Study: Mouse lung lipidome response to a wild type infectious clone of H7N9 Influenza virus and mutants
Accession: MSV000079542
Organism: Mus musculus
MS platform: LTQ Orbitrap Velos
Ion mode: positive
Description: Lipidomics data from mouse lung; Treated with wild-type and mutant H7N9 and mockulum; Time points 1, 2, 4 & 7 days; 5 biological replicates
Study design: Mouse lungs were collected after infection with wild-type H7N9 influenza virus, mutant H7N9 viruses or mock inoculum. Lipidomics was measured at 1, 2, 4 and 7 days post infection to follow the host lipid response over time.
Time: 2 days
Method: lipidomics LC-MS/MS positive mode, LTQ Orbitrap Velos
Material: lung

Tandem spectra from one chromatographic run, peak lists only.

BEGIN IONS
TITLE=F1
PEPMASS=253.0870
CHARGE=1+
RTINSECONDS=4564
151.103 32
169.007 99
192.966 163
195.045 190
197.112 37
207.202 55
210.916 999
217.097 131
235.124 570
236.222 32
END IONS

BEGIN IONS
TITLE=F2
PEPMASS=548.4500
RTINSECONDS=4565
305.234 93
448.435 144
449.364 417
475.455 93
488.512 134
490.521 146
503.410 111
529.458 85
530.510 999
531.489 287
END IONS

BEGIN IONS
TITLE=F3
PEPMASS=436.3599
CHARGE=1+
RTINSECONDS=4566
100.094 722
324.939 34
376.259 45
389.786 27
391.258 999
392.222 26
400.403 26
417.471 51
418.320 229
419.294 80
END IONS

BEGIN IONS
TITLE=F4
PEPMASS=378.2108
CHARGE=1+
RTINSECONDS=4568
100.111 108
123.123 163
248.194 126
315.272 119
318.241 145
333.407 112
343.208 185
359.310 164
360.288 999
361.230 434
END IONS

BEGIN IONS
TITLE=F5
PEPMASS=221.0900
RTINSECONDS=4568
90.952 19
102.952 37
104.968 80
116.968 62
118.983 766
132.999 44
136.994 20
161.030 453
179.040 167
221.087 999
END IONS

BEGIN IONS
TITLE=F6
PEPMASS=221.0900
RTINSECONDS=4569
121.115 64
125.056 73
161.069 248
163.158 158
165.093 163
175.019 149
179.164 115
193.151 208
203.149 999
204.098 141
END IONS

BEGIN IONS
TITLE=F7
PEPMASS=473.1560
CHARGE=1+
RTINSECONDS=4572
100.112 36
103.075 61
116.967 193
134.978 24
195.035 999
237.082 402
361.157 42
417.215 79
END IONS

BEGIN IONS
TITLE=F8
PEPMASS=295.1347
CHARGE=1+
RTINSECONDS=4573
123.137 78
149.192 88
235.098 140
237.102 770
249.169 104
253.208 93
259.233 91
267.195 78
277.200 999
278.184 74
END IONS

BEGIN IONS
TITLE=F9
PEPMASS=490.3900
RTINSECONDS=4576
391.268 939
430.399 212
432.372 182
445.377 423
454.448 123
455.390 269
471.486 140
472.496 999
473.392 604
481.733 95
END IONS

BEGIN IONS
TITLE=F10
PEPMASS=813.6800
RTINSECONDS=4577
184.023 999
627.985 23
628.613 178
753.571 71
771.198 24
794.974 58
795.776 344
796.742 37
END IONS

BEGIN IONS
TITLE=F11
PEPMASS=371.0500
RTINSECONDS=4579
106.086 24
116.968 155
159.014 27
192.897 26
195.035 999
268.948 84
310.995 107
329.006 108
353.042 42
371.053 57
END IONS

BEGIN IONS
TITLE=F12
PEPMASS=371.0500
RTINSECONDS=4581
129.016 195
147.013 178
195.016 222
241.093 238
259.175 705
311.078 173
329.041 999
352.330 166
353.226 392
355.141 390
END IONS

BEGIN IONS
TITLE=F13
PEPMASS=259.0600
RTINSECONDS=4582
157.117 132
201.157 290
213.205 122
215.043 108
217.141 479
223.190 145
227.180 98
231.208 160
241.172 999
242.165 668
END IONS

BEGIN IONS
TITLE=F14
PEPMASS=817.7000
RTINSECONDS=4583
183.951 999
184.924 225
185.960 86
757.033 52
757.649 93
758.698 43
759.793 52
782.883 40
799.699 701
800.672 94
END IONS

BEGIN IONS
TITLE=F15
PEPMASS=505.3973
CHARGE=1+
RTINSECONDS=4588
417.270 90
431.445 113
445.500 280
447.343 140
459.474 163
469.567 95
470.361 91
486.940 276
487.589 999
488.353 332
END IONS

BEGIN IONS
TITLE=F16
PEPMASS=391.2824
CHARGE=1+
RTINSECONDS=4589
113.042 293
148.952 909
166.977 214
260.256 33
261.055 148
279.074 999
373.341 108
374.225 33
END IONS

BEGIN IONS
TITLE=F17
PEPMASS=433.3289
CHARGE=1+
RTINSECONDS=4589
127.071 521
141.042 619
149.023 142
275.104 999
289.149 849
293.192 268
307.213 274
320.915 381
322.900 283
415.334 189
END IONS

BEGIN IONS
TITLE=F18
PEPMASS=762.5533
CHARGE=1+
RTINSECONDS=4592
100.112 999
184.072 815
185.076 25
495.263 78
551.325 153
607.388 110
663.452 30
END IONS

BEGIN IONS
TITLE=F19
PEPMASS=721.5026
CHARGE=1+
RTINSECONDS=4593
100.112 127
126.969 37
184.072 999
185.076 103
289.095 37
406.121 40
430.457 39
463.752 37
494.682 40
557.168 39
END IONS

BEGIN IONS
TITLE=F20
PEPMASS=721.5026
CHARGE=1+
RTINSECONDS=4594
184.034 373
485.447 182
591.452 237
633.642 247
647.532 194
661.457 999
663.490 492
685.840 236
703.070 573
703.708 941
END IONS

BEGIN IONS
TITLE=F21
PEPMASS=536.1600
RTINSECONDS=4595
100.112 115
149.044 500
221.083 111
223.062 109
281.050 739
299.060 999
344.975 137
359.027 149
415.035 556
476.868 156
END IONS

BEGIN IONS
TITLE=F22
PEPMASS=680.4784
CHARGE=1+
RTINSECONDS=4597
568.439 42
606.490 53
620.489 53
622.195 68
623.422 44
624.393 246
635.563 51
644.786 52
662.458 999
663.546 199
END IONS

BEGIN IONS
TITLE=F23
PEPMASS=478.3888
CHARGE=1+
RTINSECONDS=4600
379.256 31
415.238 21
420.464 28
433.316 999
433.944 54
442.408 26
443.328 22
460.351 194
461.361 99
END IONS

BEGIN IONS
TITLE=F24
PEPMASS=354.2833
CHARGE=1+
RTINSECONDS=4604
103.054 999
175.009 706
336.367 72
337.233 303
END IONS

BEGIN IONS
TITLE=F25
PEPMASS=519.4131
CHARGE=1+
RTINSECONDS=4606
387.193 92
420.401 95
443.266 84
445.407 90
459.425 199
461.365 203
483.457 139
500.688 197
501.472 999
502.409 210
END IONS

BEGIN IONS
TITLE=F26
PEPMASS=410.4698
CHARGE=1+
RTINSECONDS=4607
123.091 72
216.980 155
350.189 224
351.251 81
352.273 115
365.294 116
369.224 94
374.242 113
392.330 999
393.313 557
END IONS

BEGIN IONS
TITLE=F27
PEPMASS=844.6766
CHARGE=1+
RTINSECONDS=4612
184.001 999
185.068 61
545.597 53
547.705 58
573.617 120
599.637 46
659.779 70
826.192 64
826.874 350
827.842 235
END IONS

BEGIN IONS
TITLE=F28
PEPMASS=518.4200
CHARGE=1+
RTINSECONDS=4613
388.318 120
401.218 111
419.293 670
459.433 133
460.392 176
473.331 292
483.488 252
499.565 304
500.465 999
501.458 729
END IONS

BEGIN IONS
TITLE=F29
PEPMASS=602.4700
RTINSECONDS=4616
156.183 200
528.193 94
542.467 171
543.532 113
544.452 107
566.504 140
583.610 136
584.505 999
585.573 341
593.321 113
END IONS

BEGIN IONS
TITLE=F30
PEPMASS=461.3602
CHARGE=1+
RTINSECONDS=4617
100.112 111
101.116 32
115.943 25
149.023 999
173.930 25
268.040 22
308.344 24
362.355 24
387.169 101
461.362 39
END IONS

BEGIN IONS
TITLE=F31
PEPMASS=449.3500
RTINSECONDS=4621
86.108 157
141.093 970
142.109 594
289.127 455
290.183 867
291.147 999
308.193 307
309.214 373
389.298 173
431.497 743
END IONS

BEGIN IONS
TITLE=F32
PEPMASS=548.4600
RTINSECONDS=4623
95.085 36
100.112 999
101.115 135
109.101 43
123.080 41
132.845 29
178.886 30
305.138 53
438.418 26
530.507 39
END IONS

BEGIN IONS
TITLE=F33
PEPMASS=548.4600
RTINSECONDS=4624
306.129 147
448.373 227
449.431 632
475.489 170
488.431 218
490.394 227
503.356 181
529.587 147
530.492 999
531.420 548
END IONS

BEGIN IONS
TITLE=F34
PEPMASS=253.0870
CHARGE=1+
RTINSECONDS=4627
151.139 39
168.999 89
192.998 169
194.990 214
207.141 60
210.172 38
211.012 999
217.188 151
235.152 646
236.180 44
END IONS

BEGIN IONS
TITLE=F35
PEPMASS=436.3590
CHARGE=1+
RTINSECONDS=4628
100.102 626
323.014 48
324.054 39
324.906 41
378.312 29
391.260 999
401.337 32
417.434 31
418.363 217
419.288 92
END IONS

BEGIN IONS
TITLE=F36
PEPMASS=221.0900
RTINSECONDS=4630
90.952 8
102.952 11
104.968 34
116.968 21
118.983 315
132.999 22
136.994 8
161.030 280
179.040 83
221.087 999
END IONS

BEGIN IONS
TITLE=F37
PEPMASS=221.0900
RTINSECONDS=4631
109.143 59
119.121 91
139.087 54
161.086 506
163.177 97
175.132 103
177.138 54
179.169 143
203.172 999
204.202 96
END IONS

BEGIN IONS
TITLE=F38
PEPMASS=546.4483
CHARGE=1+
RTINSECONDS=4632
446.008 25
447.437 999
486.553 21
488.439 51
528.410 134
529.495 172
END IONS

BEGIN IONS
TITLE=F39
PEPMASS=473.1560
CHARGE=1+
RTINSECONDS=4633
100.112 41
103.075 135
116.968 160
123.042 23
134.979 26
195.035 999
237.082 355
267.120 24
361.155 73
417.218 101
END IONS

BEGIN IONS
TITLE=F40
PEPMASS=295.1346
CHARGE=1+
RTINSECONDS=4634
123.118 56
149.070 74
221.215 69
235.091 92
237.048 999
237.998 50
249.313 51
259.191 105
277.229 637
278.176 68
END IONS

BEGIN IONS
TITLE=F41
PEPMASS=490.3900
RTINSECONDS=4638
391.242 999
427.310 90
430.362 85
432.471 122
433.281 109
445.359 385
454.396 84
471.813 138
472.531 668
473.377 292
END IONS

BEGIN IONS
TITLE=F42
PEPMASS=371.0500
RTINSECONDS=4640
106.086 22
116.967 145
159.014 27
192.896 22
195.035 999
268.948 85
310.995 98
329.006 108
353.042 42
371.053 62
END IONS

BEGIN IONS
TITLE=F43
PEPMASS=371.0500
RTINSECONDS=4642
129.064 330
147.056 250
194.996 220
241.124 343
259.159 999
311.224 168
329.024 928
352.343 165
353.237 541
355.124 515
END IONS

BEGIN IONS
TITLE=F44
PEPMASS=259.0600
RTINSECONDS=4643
199.241 220
201.168 78
215.165 165
217.073 324
227.248 91
230.250 76
231.236 71
240.262 97
241.257 999
242.139 487
END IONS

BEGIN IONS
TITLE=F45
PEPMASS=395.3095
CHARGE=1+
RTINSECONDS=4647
123.138 113
151.121 167
165.169 106
193.172 103
335.281 232
337.238 123
349.357 145
359.326 303
377.302 999
378.281 116
END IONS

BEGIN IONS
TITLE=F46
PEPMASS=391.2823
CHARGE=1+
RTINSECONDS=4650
113.067 280
148.952 999
166.970 228
261.090 192
279.101 993
373.347 115
END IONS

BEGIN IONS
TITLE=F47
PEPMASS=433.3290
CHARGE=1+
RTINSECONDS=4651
85.094 292
127.041 537
141.082 630
275.104 948
289.079 999
293.141 251
307.176 228
320.912 393
322.900 302
415.238 216
END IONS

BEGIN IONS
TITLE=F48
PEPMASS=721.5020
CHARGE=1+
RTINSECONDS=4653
100.112 94
154.018 40
184.072 999
185.076 114
248.914 39
258.093 43
288.116 34
354.173 39
533.129 35
640.639 41
END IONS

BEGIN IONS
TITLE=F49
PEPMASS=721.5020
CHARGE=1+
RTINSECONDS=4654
184.100 338
591.460 160
633.318 163
661.515 732
663.389 348
664.618 152
665.535 190
702.816 274
703.668 999
704.679 347
END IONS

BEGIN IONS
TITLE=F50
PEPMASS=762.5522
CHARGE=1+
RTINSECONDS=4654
100.112 999
184.072 801
185.076 26
495.263 79
551.326 153
607.388 102
663.450 26
END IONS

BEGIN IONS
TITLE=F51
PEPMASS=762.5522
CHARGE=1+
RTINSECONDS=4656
184.000 199
577.643 25
607.466 88
663.494 999
743.994 27
744.780 52
END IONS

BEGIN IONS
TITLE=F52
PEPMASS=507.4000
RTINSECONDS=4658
447.397 112
448.335 100
449.369 142
450.110 79
461.537 174
462.375 999
465.338 39
471.516 106
489.477 784
490.471 126
END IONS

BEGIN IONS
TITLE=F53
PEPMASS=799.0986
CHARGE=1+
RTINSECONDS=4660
184.181 269
525.608 145
605.256 169
723.450 157
739.680 590
740.702 262
741.623 174
755.531 173
780.902 703
781.839 999
END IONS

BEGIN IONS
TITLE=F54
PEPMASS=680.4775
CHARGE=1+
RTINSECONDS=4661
563.444 32
606.619 78
608.466 72
620.477 80
622.595 74
624.525 260
644.613 42
645.640 52
662.510 999
663.558 177
END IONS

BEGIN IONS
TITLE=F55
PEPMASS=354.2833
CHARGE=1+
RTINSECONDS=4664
103.058 999
175.035 703
336.390 85
337.211 300
END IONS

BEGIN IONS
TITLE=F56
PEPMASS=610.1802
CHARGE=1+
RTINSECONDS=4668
149.044 185
221.083 307
239.094 159
281.050 166
285.008 379
299.060 230
355.068 999
400.983 127
415.035 102
418.993 81
END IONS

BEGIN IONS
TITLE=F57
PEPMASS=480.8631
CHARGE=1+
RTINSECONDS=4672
362.848 999
381.316 188
421.443 405
422.317 188
423.103 488
435.243 251
437.837 261
444.434 107
462.387 881
463.370 983
END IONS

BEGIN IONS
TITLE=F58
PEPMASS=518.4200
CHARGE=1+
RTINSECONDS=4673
419.368 902
458.353 279
459.386 168
460.457 332
473.296 677
474.458 178
482.429 214
483.429 254
500.504 999
501.296 784
END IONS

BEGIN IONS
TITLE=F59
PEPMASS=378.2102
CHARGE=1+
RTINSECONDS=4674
97.080 190
99.093 158
113.099 138
115.120 147
318.314 270
320.256 180
343.276 245
359.311 231
360.290 999
361.306 767
END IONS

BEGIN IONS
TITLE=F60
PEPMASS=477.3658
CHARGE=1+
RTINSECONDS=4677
365.331 62
389.227 67
403.166 113
417.272 190
419.288 139
421.329 62
431.394 61
441.412 88
459.380 999
460.245 374
END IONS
